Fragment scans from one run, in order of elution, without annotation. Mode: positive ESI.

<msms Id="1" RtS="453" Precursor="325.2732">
<masses>95.006 216.139 231.096 239.177 249.179 263.905 274.162 280.163 302.149 307.256 315.735 323.216 325.271</masses>
<heights>523 457 471 601 457 549 484 614 719 484 680 994 10000</heights>
</msms>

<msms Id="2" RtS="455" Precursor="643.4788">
<masses>149.130 161.094 226.954 231.136 271.099 275.895 277.174 313.272 322.108 341.175 397.701 545.025 635.323 643.474</masses>
<heights>254 259 358 254 285 342 358 296 285 425 280 259 290 10000</heights>
</msms>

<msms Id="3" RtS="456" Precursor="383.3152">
<masses>139.102 145.099 155.088 161.124 173.005 219.099 238.049 263.770 309.734 312.198 329.267 368.329 381.297 383.312</masses>
<heights>801 686 719 735 751 801 719 719 866 948 784 735 1389 10000</heights>
</msms>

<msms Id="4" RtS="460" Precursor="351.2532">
<masses>142.157 193.157 210.186 211.187 212.198 226.176 251.201 323.198 335.295 336.297 348.225 348.744 349.240 351.250</masses>
<heights>218 121 449 269 263 159 118 127 520 145 123 126 148 10000</heights>
</msms>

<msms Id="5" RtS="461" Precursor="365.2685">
<masses>151.069 159.069 161.132 173.891 198.179 237.175 275.075 310.179 347.301 348.314 348.748 357.263 363.225 365.265</masses>
<heights>807 823 807 790 840 857 790 924 840 924 756 756 924 10000</heights>
</msms>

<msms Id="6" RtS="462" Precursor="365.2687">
<masses>151.100 195.143 226.950 286.308 291.186 312.237 324.201 327.125 327.189 332.899 347.318 348.241 362.245 365.266</masses>
<heights>294 188 345 266 191 215 205 277 284 191 205 321 229 10000</heights>
</msms>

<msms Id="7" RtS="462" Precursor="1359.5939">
<masses>135.082 337.179 445.277 653.285 739.314 815.328 856.907 911.386 988.410 996.293 1073.427 1083.452 1332.785 1359.582</masses>
<heights>656 627 614 698 865 781 698 1270 614 656 837 879 711 10000</heights>
</msms>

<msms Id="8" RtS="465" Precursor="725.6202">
<masses>191.110 259.094 313.268 368.673 369.300 374.304 375.305 385.152 419.232 443.231 549.220 662.896 683.464 723.450</masses>
<heights>768 880 896 960 1024 10000 1552 1136 1120 944 816 880 784 928</heights>
</msms>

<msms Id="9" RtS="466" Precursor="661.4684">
<masses>202.125 237.218 283.156 293.156 383.302 399.231 502.187 519.364 520.370 578.366 580.489 615.417 659.457 661.465</masses>
<heights>1088 1066 1088 1194 1215 1343 1151 3879 1343 1109 1194 1130 3369 10000</heights>
</msms>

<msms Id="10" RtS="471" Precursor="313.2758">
<masses>97.101 111.118 125.131 165.163 210.110 214.116 239.233 253.875 256.263 257.248 276.288 295.224 311.253 313.272</masses>
<heights>482 535 910 439 503 493 1981 450 535 493 632 450 653 10000</heights>
</msms>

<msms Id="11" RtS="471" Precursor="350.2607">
<masses>107.089 112.027 142.156 149.012 180.140 193.155 223.054 231.140 232.147 313.200 331.207 335.287 339.218 350.256</masses>
<heights>635 698 865 687 625 646 1135 3157 854 1073 833 760 594 10000</heights>
</msms>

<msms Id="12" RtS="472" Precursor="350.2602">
<masses>103.022 112.029 130.999 149.010 151.095 223.045 231.143 239.233 295.196 313.209 313.274 331.215 348.293 350.256</masses>
<heights>291 1271 605 709 389 852 1871 424 945 576 300 418 556 10000</heights>
</msms>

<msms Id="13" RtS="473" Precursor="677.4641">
<masses>231.143 311.181 350.256 350.760 351.256 387.239 515.393 515.897 519.365 520.368 573.413 643.449 644.458 677.457</masses>
<heights>3613 1648 7471 1934 1265 1207 4429 2096 7798 2642 1371 2791 1476 10000</heights>
</msms>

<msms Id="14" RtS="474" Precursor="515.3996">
<masses>112.030 113.027 157.102 223.045 231.146 293.142 313.203 314.298 331.210 349.254 350.255 350.760 351.261 352.256</masses>
<heights>1666 2072 1666 2837 2028 1239 1666 1149 2162 1216 10000 4258 3784 1306</heights>
</msms>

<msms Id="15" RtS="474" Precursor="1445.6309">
<masses>155.071 205.135 393.166 457.243 479.184 555.600 598.401 729.288 730.423 855.579 937.873 1055.285 1203.921 1445.622</masses>
<heights>970 842 842 806 861 1007 806 824 916 861 1007 861 970 10000</heights>
</msms>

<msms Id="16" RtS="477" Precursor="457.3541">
<masses>125.129 177.129 187.150 207.095 238.157 295.194 392.314 397.348 415.231 453.300 455.177 455.326 455.742 457.350</masses>
<heights>340 299 273 268 273 386 299 350 510 458 309 495 299 10000</heights>
</msms>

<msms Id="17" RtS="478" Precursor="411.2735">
<masses>248.153 299.196 303.194 333.179 366.281 371.158 376.318 377.317 378.320 378.428 393.318 409.238 409.329 411.273</masses>
<heights>695 1367 620 587 620 652 3076 780 1100 662 748 759 566 10000</heights>
</msms>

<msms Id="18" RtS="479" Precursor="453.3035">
<masses>140.856 147.118 148.951 159.117 208.996 228.195 254.285 339.241 353.266 354.273 381.163 383.310 409.222 451.314</masses>
<heights>3909 3684 3684 3909 3684 3459 3232 4211 10000 5039 3232 5640 6240 5864</heights>
</msms>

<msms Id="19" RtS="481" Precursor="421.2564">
<masses>109.096 173.087 175.148 191.182 223.163 247.185 262.140 293.204 352.349 353.266 354.270 355.278 379.207 421.253</masses>
<heights>516 569 526 537 558 611 558 1074 516 10000 2220 663 495 716</heights>
</msms>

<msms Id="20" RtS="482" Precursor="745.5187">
<masses>295.194 313.206 314.207 331.215 332.221 369.232 376.322 411.270 413.298 415.236 416.241 699.507 700.512 745.508</masses>
<heights>7114 8823 1823 6094 1649 2681 2257 1842 1765 10000 1755 3586 2238 5142</heights>
</msms>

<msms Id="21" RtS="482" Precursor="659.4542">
<masses>145.078 227.087 239.234 313.272 325.268 326.275 331.284 353.265 355.264 449.324 519.362 520.369 657.413 659.447</masses>
<heights>1118 1615 2050 6895 3230 2686 2671 1227 1165 1273 3323 1770 1631 10000</heights>
</msms>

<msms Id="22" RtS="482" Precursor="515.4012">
<masses>223.050 231.142 295.193 313.203 350.258 350.760 351.260 351.763 352.258 370.770 387.241 515.395</masses>
<heights>405 559 414 302 10000 3828 820 214 218 308 317 2366</heights>
</msms>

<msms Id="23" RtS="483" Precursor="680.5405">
<masses>231.143 350.258 350.759 351.261 353.269 353.882 354.270 515.397 515.899 516.400</masses>
<heights>263 1847 783 214 10000 259 2734 1334 1062 286</heights>
</msms>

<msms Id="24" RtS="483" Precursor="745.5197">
<masses>295.195 296.196 313.204 331.214 369.227 387.241 411.266 413.300 415.235 416.240 433.247 699.506 700.509 745.511</masses>
<heights>6680 2369 5430 4841 1130 1185 918 1000 10000 2130 1151 3994 1541 2418</heights>
</msms>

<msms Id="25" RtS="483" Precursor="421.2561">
<masses>104.999 109.028 149.024 180.041 215.181 293.262 312.008 316.298 350.283 353.267 354.267 375.262 377.728 386.325</masses>
<heights>645 645 658 577 564 658 779 604 564 10000 2255 564 604 577</heights>
</msms>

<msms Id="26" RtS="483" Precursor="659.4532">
<masses>183.061 227.087 239.239 313.275 325.272 326.276 331.283 350.251 353.264 496.353 519.360 520.365 613.416 659.445</masses>
<heights>746 736 897 1522 1230 847 736 847 897 736 1593 1331 948 10000</heights>
</msms>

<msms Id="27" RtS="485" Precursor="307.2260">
<masses>139.076 158.959 159.944 245.165 248.166 267.152 278.181 286.178 287.172 287.203 291.226 305.166 305.254 307.224</masses>
<heights>260 242 411 254 284 290 315 339 254 248 290 1016 351 10000</heights>
</msms>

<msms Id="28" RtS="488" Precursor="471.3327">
<masses>98.096 112.987 158.087 247.176 297.174 316.203 353.681 367.211 393.300 409.316 428.196 468.523 469.344 471.326</masses>
<heights>923 748 939 844 732 812 828 780 796 828 748 939 1130 10000</heights>
</msms>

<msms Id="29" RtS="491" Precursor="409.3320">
<masses>131.001 161.142 236.171 240.037 314.108 329.712 345.194 347.271 353.265 379.227 383.990 384.228 401.697 409.329</masses>
<heights>324 324 372 406 331 331 551 331 338 392 386 365 324 10000</heights>
</msms>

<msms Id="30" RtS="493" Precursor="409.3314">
<masses>97.078 117.068 133.109 251.030 270.196 288.915 317.279 326.679 342.187 375.283 390.239 391.368 395.811 409.326</masses>
<heights>988 947 1235 1049 1091 823 803 926 844 967 988 803 1111 10000</heights>
</msms>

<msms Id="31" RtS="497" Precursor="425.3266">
<masses>145.046 147.123 157.045 163.114 191.177 197.075 204.962 259.110 333.281 376.283 383.281 408.318 423.356 425.324</masses>
<heights>569 660 1456 728 637 569 558 523 558 546 523 1092 591 10000</heights>
</msms>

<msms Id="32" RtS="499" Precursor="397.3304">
<masses>137.037 164.153 173.097 229.170 328.718 338.761 342.279 345.009 355.297 363.328 372.232 381.310 382.318 397.327</masses>
<heights>686 840 1064 728 784 784 728 770 700 686 756 840 1107 10000</heights>
</msms>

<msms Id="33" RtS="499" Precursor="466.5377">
<masses>112.071 123.081 127.146 157.095 180.988 227.114 270.081 287.199 293.241 325.245 353.265 355.191 361.823 466.532</masses>
<heights>963 1168 901 963 1147 901 1066 942 840 942 2234 922 901 10000</heights>
</msms>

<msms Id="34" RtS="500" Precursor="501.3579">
<masses>95.088 171.112 226.949 231.175 336.719 360.295 410.363 419.705 421.305 439.345 444.396 499.221 499.367 501.354</masses>
<heights>390 324 1038 456 342 342 348 360 468 336 384 468 402 10000</heights>
</msms>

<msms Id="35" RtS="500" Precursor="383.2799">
<masses>112.079 177.116 181.100 255.022 307.738 329.708 342.305 359.219 362.690 363.304 366.308 380.274 381.275 383.277</masses>
<heights>891 891 1182 770 770 788 856 788 873 805 1130 1627 1061 10000</heights>
</msms>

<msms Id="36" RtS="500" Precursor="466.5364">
<masses>121.101 135.062 135.119 161.132 279.068 309.223 336.672 341.179 353.274 397.293 438.371 450.404 463.726 466.533</masses>
<heights>699 668 795 811 668 715 779 763 1351 668 684 699 843 10000</heights>
</msms>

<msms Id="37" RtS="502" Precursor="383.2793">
<masses>99.055 142.964 173.097 223.148 227.141 236.250 239.150 279.204 287.101 329.711 350.185 353.677 357.268 383.275</masses>
<heights>740 647 832 632 693 632 647 709 693 632 632 632 647 10000</heights>
</msms>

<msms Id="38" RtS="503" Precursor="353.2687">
<masses>110.140 175.151 212.200 258.073 301.285 308.192 313.206 318.390 319.299 336.323 337.311 351.102 351.287 353.266</masses>
<heights>218 222 600 230 274 222 218 234 403 802 322 218 3179 10000</heights>
</msms>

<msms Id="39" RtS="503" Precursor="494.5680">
<masses>153.097 251.137 266.274 279.164 291.207 313.270 356.918 369.201 375.314 427.323 433.252 451.274 459.395 494.567</masses>
<heights>1015 865 642 776 791 671 687 657 731 687 701 821 687 10000</heights>
</msms>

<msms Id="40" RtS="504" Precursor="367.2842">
<masses>147.123 157.100 216.146 254.241 259.174 259.241 270.196 282.162 349.267 350.223 350.270 364.778 365.205 367.282</masses>
<heights>536 514 569 525 525 525 624 558 558 569 711 788 995 10000</heights>
</msms>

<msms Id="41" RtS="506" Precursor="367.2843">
<masses>157.030 228.023 240.167 241.142 277.177 287.316 299.187 299.233 300.190 317.184 342.901 351.203 365.269 365.329</masses>
<heights>6465 5370 6830 4880 6955 4635 10000 5000 4635 5125 5245 5370 7805 5370</heights>
</msms>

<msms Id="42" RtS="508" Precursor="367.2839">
<masses>119.090 149.092 165.090 190.053 263.165 277.184 299.196 314.111 339.659 347.253 348.252 365.266 365.318 367.283</masses>
<heights>1129 1544 990 1089 3564 1050 2654 1089 1010 1168 990 4199 2119 10000</heights>
</msms>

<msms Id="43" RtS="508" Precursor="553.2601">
<masses>58.929 111.082 151.023 171.116 241.093 261.113 293.176 299.195 300.205 414.073 419.197 436.232 480.762 553.255</masses>
<heights>652 770 682 652 741 859 874 6343 2015 696 1260 652 815 10000</heights>
</msms>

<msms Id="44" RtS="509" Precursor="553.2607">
<masses>138.024 159.112 235.129 240.241 286.313 299.196 311.302 328.191 365.173 394.276 411.186 419.181 551.355 553.255</masses>
<heights>432 486 517 409 439 2930 409 424 432 409 416 571 439 10000</heights>
</msms>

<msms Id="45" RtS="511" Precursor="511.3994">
<masses>149.097 205.098 214.079 309.237 339.061 352.256 353.267 409.292 410.298 468.371 480.784 481.784 508.783 511.397</masses>
<heights>461 461 461 498 498 602 771 1936 2472 498 526 536 564 10000</heights>
</msms>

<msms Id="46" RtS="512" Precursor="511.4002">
<masses>269.169 281.210 283.186 337.268 367.274 381.266 397.292 409.293 410.292 423.306 493.388 508.542 509.368 511.397</masses>
<heights>471 316 286 677 509 362 509 2424 408 303 795 429 362 10000</heights>
</msms>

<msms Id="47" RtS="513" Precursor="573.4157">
<masses>140.069 165.090 299.198 305.178 327.233 329.234 345.142 351.214 353.168 375.156 411.206 557.572 571.407 573.412</masses>
<heights>427 676 590 645 458 404 419 505 419 458 497 419 505 10000</heights>
</msms>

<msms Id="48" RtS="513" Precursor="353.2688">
<masses>137.130 165.163 182.028 186.092 223.222 291.152 305.744 313.293 314.199 335.297 337.319 343.097 351.293 353.265</masses>
<heights>587 661 911 676 676 661 646 602 705 1234 749 646 1381 10000</heights>
</msms>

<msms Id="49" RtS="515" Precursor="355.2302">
<masses>123.112 149.051 201.161 258.233 277.116 281.744 288.929 297.675 298.850 325.215 335.292 336.767 353.266 355.226</masses>
<heights>207 211 211 219 235 283 375 247 215 498 530 199 4006 10000</heights>
</msms>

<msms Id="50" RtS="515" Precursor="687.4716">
<masses>292.162 335.282 337.180 339.283 340.285 355.226 356.230 367.284 378.273 432.208 521.794 591.245 685.445 687.472</masses>
<heights>1177 991 1103 1177 1140 10000 1121 1664 934 934 1028 934 1888 1477</heights>
</msms>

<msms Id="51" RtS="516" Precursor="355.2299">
<masses>131.001 134.106 196.145 221.951 266.245 297.205 303.690 334.259 336.274 336.784 337.267 337.286 353.267 355.226</masses>
<heights>1101 642 656 577 577 537 564 682 1586 1677 642 747 3735 10000</heights>
</msms>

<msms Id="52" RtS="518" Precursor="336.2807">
<masses>117.021 130.999 141.107 161.853 187.134 196.142 215.149 256.094 287.196 293.180 302.748 308.712 316.705 336.278</masses>
<heights>334 602 399 363 842 370 378 370 363 370 421 348 378 10000</heights>
</msms>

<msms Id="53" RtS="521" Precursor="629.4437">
<masses>103.074 227.093 239.877 261.229 313.273 412.313 463.308 557.863 574.710 581.357 613.456 626.392 627.446 629.442</masses>
<heights>1152 1936 1221 1267 1682 1198 1383 1175 1175 1221 1313 1337 3318 10000</heights>
</msms>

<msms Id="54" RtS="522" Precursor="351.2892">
<masses>109.101 129.076 132.026 202.097 260.156 275.288 331.221 331.299 337.299 348.286 349.199 349.234 349.273 351.287</masses>
<heights>401 429 367 353 401 422 388 443 353 484 491 519 1266 10000</heights>
</msms>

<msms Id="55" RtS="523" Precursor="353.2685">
<masses>151.075 241.192 242.258 273.175 288.919 295.041 295.279 315.213 318.192 333.219 333.336 335.297 351.288 353.267</masses>
<heights>504 504 571 515 728 594 840 537 582 638 549 873 8823 10000</heights>
</msms>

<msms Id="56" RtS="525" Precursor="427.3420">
<masses>226.951 287.204 288.921 313.279 348.307 350.122 364.698 392.298 401.122 413.340 425.191 425.282 425.331 427.339</masses>
<heights>2089 1208 1654 1110 577 664 587 587 620 685 664 729 958 10000</heights>
</msms>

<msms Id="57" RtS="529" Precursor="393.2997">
<masses>101.139 141.095 196.977 211.145 238.221 277.219 285.226 295.190 304.058 321.316 340.176 362.808 374.324 393.296</masses>
<heights>848 831 831 848 692 761 761 709 796 883 952 709 1038 10000</heights>
</msms>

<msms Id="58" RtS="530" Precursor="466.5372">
<masses>189.164 219.084 237.110 259.927 269.228 288.239 305.169 356.380 365.303 423.317 427.352 427.381 450.395 466.536</masses>
<heights>887 710 576 554 587 643 621 554 898 1153 721 920 565 10000</heights>
</msms>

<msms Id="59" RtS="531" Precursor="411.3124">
<masses>153.053 173.095 183.050 187.147 231.154 243.038 246.110 293.230 301.219 302.212 315.213 383.740 395.332 411.310</masses>
<heights>741 1171 711 756 904 726 741 726 1171 1230 756 845 741 10000</heights>
</msms>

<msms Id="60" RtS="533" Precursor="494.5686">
<masses>105.005 106.076 119.088 181.058 270.313 272.041 305.066 313.279 337.250 379.654 406.703 443.198 492.367 494.565</masses>
<heights>578 548 478 518 667 478 518 498 498 707 538 468 468 10000</heights>
</msms>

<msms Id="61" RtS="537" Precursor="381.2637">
<masses>111.112 159.109 171.128 203.062 217.165 313.208 317.045 334.222 339.721 354.261 359.721 378.293 379.209 379.286</masses>
<heights>6286 3857 3429 3643 3786 5714 3572 3572 4073 4073 4002 3572 4002 10000</heights>
</msms>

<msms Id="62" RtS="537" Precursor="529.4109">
<masses>116.073 135.117 257.108 265.272 315.127 332.249 381.217 397.777 418.246 422.249 481.255 514.500 526.835 529.408</masses>
<heights>629 811 685 755 671 657 671 685 728 728 728 755 1035 10000</heights>
</msms>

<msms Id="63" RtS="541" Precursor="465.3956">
<masses>130.068 190.995 236.207 313.268 326.697 341.190 353.298 397.206 397.249 434.459 443.973 457.788 462.514 465.389</masses>
<heights>390 325 398 347 340 354 940 333 354 347 412 362 383 10000</heights>
</msms>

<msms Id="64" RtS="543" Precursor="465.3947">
<masses>113.133 158.977 173.139 195.099 198.110 203.145 237.166 270.323 289.054 334.241 352.248 361.278 433.231 465.391</masses>
<heights>453 446 431 409 334 342 312 320 357 320 312 349 364 10000</heights>
</msms>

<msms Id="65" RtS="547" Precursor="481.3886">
<masses>113.023 123.122 170.077 367.275 379.278 380.278 439.131 439.313 441.126 463.375 464.374 479.352 479.402 481.383</masses>
<heights>598 473 493 552 3313 927 2190 519 854 822 1289 519 953 10000</heights>
</msms>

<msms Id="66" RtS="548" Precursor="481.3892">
<masses>183.098 338.278 340.293 341.235 367.276 379.279 380.282 381.293 439.127 439.138 440.129 443.260 463.371 481.383</masses>
<heights>561 632 472 862 1210 2710 620 2155 797 726 478 963 590 10000</heights>
</msms>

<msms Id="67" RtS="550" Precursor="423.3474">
<masses>173.055 180.111 191.140 195.179 197.127 201.096 225.162 353.279 360.760 364.299 409.348 415.787 421.227 423.345</masses>
<heights>361 337 400 565 345 424 447 432 353 455 361 510 384 10000</heights>
</msms>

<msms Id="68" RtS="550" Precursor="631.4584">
<masses>226.955 341.307 367.207 368.212 379.251 421.298 430.920 463.302 543.355 557.441 613.438 614.456 629.468 631.454</masses>
<heights>759 964 5107 1548 1139 817 920 2131 1970 847 964 1255 1854 10000</heights>
</msms>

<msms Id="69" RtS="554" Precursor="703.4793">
<masses>183.060 311.180 557.378 575.386 576.397 577.377 589.409 605.415 617.401 618.405 657.430 658.437 685.464 703.473</masses>
<heights>439 566 485 470 975 566 485 444 2793 813 1829 631 581 10000</heights>
</msms>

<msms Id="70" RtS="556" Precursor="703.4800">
<masses>158.963 253.101 311.181 365.230 369.184 466.537 575.388 597.406 617.395 657.436 658.430 700.498 701.470 703.472</masses>
<heights>1389 1270 1349 1389 1310 2024 1349 1746 2698 3870 1310 1329 1349 10000</heights>
</msms>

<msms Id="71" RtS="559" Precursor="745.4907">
<masses>226.952 397.179 466.521 485.304 559.366 563.368 619.374 620.381 635.409 659.413 660.398 699.445 727.475 745.482</masses>
<heights>1636 1257 1510 1552 2264 1257 4443 1321 1237 1719 1195 1237 1279 10000</heights>
</msms>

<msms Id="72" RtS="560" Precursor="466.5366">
<masses>140.994 145.109 161.089 242.198 261.210 262.924 270.992 313.274 391.144 403.218 425.334 463.377 464.377 466.534</masses>
<heights>180 211 152 152 155 171 158 338 223 149 509 977 1148 10000</heights>
</msms>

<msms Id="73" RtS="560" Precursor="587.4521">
<masses>149.066 193.122 201.079 212.051 229.146 271.171 290.204 291.119 301.071 486.369 511.413 523.101 585.454 587.448</masses>
<heights>658 546 624 703 569 613 558 635 569 703 546 569 814 10000</heights>
</msms>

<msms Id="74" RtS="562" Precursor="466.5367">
<masses>141.095 232.081 242.283 262.947 311.190 385.349 413.240 425.341 441.334 457.159 463.328 463.377 464.378 466.534</masses>
<heights>194 174 525 225 184 201 174 378 238 191 208 661 709 10000</heights>
</msms>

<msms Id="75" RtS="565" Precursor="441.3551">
<masses>173.097 175.111 185.127 187.150 221.223 273.185 363.256 381.370 423.695 427.090 427.358 435.293 439.300 441.355</masses>
<heights>892 796 812 701 653 732 844 748 685 780 748 732 1290 10000</heights>
</msms>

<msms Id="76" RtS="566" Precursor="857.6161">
<masses>209.082 212.808 262.179 337.231 376.901 404.330 478.392 504.121 521.382 533.242 577.407 619.208 854.549 857.610</masses>
<heights>460 368 368 376 418 376 418 443 384 376 1212 384 610 10000</heights>
</msms>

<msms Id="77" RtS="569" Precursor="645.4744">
<masses>183.062 227.088 311.183 477.354 478.363 479.366 507.366 510.353 511.360 519.365 520.369 627.459 628.466 645.471</masses>
<heights>497 586 739 1013 2144 518 551 579 337 2054 732 1036 883 10000</heights>
</msms>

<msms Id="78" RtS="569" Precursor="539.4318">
<masses>263.182 269.172 365.300 395.314 409.286 428.315 437.326 438.325 521.417 536.569 536.610 537.368 537.406 539.428</masses>
<heights>938 1010 866 981 1068 1487 4805 2439 1227 866 923 851 1111 10000</heights>
</msms>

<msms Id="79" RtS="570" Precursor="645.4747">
<masses>227.087 311.181 379.243 477.354 478.363 479.368 507.368 510.353 517.356 519.364 520.368 627.461 628.462 645.470</masses>
<heights>407 457 211 557 903 349 369 346 204 2825 1208 656 536 10000</heights>
</msms>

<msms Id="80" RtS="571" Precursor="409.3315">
<masses>109.101 111.114 121.104 131.088 183.061 205.161 290.148 301.157 318.849 324.137 390.389 394.359 407.311 409.329</masses>
<heights>268 503 311 268 295 262 279 284 284 268 284 301 1322 10000</heights>
</msms>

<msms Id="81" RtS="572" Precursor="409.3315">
<masses>143.083 155.017 175.151 257.185 269.268 294.931 346.705 376.832 380.728 393.407 406.348 407.315 407.825 409.330</masses>
<heights>190 197 190 209 190 193 213 193 197 197 224 1765 306 10000</heights>
</msms>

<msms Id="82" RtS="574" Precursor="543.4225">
<masses>109.101 184.891 382.450 392.716 410.335 469.371 472.134 481.351 485.386 501.358 529.459 540.425 541.429 543.422</masses>
<heights>621 573 526 633 526 585 550 597 669 836 538 573 908 10000</heights>
</msms>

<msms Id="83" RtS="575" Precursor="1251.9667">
<masses>226.949 519.406 547.392 559.393 627.463 628.463 629.473 630.478 631.481 632.494 635.377 645.471 646.470 647.467</masses>
<heights>1698 1440 1544 2092 1647 1372 10000 7598 2469 1372 1287 7617 4871 1527</heights>
</msms>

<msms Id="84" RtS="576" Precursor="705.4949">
<masses>183.061 226.955 485.355 517.343 535.367 560.465 577.370 578.365 605.401 617.399 618.413 687.478 703.494 705.494</masses>
<heights>778 729 806 959 816 710 2534 864 806 3523 1362 1372 1027 10000</heights>
</msms>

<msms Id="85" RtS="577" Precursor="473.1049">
<masses>116.052 128.144 161.099 172.115 173.124 313.273 341.208 402.746 426.957 436.406 471.104 471.242 471.338 473.102</masses>
<heights>1304 855 440 2556 449 567 474 483 457 474 10000 533 500 6699</heights>
</msms>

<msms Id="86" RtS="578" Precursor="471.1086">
<masses>116.051 172.115 189.113 219.097 268.026 286.030 287.038 288.031 429.332 468.363 468.539 469.362 469.544 471.106</masses>
<heights>599 1981 226 222 463 305 279 320 290 222 573 1194 396 10000</heights>
</msms>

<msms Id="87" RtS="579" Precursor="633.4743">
<masses>227.086 313.272 362.924 430.910 517.382 545.380 546.384 598.396 615.458 616.462 630.475 631.368 631.487 633.469</masses>
<heights>651 426 823 817 450 3064 396 574 1113 438 1592 627 3267 10000</heights>
</msms>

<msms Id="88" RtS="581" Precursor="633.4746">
<masses>226.950 227.090 269.135 505.349 517.386 545.380 546.385 615.465 616.466 629.479 630.479 631.452 631.497 633.470</masses>
<heights>918 1901 854 2590 928 8091 3242 1240 1285 900 983 1663 2341 10000</heights>
</msms>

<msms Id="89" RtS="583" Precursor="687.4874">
<masses>111.083 197.077 209.085 353.191 470.294 559.401 561.411 581.412 599.381 601.405 669.480 685.432 685.472 687.486</masses>
<heights>1135 1681 1135 1387 1240 1765 1218 1113 1407 2646 1912 1113 2522 10000</heights>
</msms>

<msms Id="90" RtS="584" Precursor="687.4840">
<masses>109.034 153.099 311.156 353.196 461.364 493.333 519.360 560.411 561.375 601.410 627.460 641.435 669.472 687.479</masses>
<heights>862 876 1035 2141 905 905 1509 2040 977 1293 1149 3477 1049 10000</heights>
</msms>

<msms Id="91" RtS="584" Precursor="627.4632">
<masses>178.012 211.096 212.097 216.948 239.239 244.212 249.198 330.174 371.179 469.293 493.868 562.461 625.402 627.458</masses>
<heights>728 809 876 809 660 701 741 714 1213 822 660 647 768 10000</heights>
</msms>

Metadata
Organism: Cyanobacteria
MS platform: maXis
Preparation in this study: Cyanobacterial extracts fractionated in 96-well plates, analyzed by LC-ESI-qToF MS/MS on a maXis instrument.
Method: LC-ESI-qToF MS/MS, maXis
Study: Cyanobacteria
MassIVE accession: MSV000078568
